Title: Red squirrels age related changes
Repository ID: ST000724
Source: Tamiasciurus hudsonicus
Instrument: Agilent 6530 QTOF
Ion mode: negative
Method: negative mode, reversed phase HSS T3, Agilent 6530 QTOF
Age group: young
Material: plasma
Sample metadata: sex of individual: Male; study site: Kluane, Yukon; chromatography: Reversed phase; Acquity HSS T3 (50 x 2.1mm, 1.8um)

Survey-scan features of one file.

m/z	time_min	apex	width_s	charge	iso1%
317.212	22.24	2.8e3	3	-	-
788.428	22.24	2.3e3	4	-	-
98.939	22.24	1.5e3	5	-	-
215.032	22.24	1.3e3	5	-	-
381.260	22.24	4.0e3	5	1	32
174.955	22.24	3.5e3	5	-	-
399.229	22.24	2.4e3	4	-	-
119.908	22.24	2.2e3	7	-	-
145.924	22.24	2.0e3	4	-	-
128.950	22.24	2.0e3	6	-	-
806.443	22.24	1.5e3	2	-	-
680.377	22.25	6.5e3	3	1	44
580.316	22.25	5.4e3	4	1	39
658.335	22.25	2.8e3	3	1	35
248.962	22.25	2.0e3	7	-	-
866.517	22.25	1.5e3	4	-	-
708.392	22.25	1.4e3	5	-	-
463.294	22.25	1.3e3	9	-	-
886.540	22.26	7.2e3	6	1	41
389.162	22.26	5.5e3	5	1	27
319.262	22.26	5.5e3	4	1	21
684.365	22.26	4.1e3	4	1	42
700.397	22.26	3.1e3	3	1	42
650.362	22.26	2.6e3	3	1	41
668.376	22.26	2.4e3	4	1	43
279.164	22.26	2.3e3	7	-	-
750.415	22.26	2.0e3	6	1	41
594.341	22.27	6.4e3	2	-	-
595.360	22.27	2.4e3	3	-	-
722.393	22.27	1.8e3	4	-	-
136.892	22.27	1.7e3	6	-	-
600.291	22.27	1.3e3	7	-	-
665.387	22.27	1.3e3	5	-	-
577.375	22.28	7.7e3	3	-	-
502.294	22.28	6.1e3	4	-	-
858.586	22.28	5.7e3	2	-	-
676.309	22.28	5.7e3	2	-	-
598.291	22.28	4.8e3	2	-	-
614.346	22.28	4.3e3	2	-	-
738.420	22.28	2.1e3	4	1	38
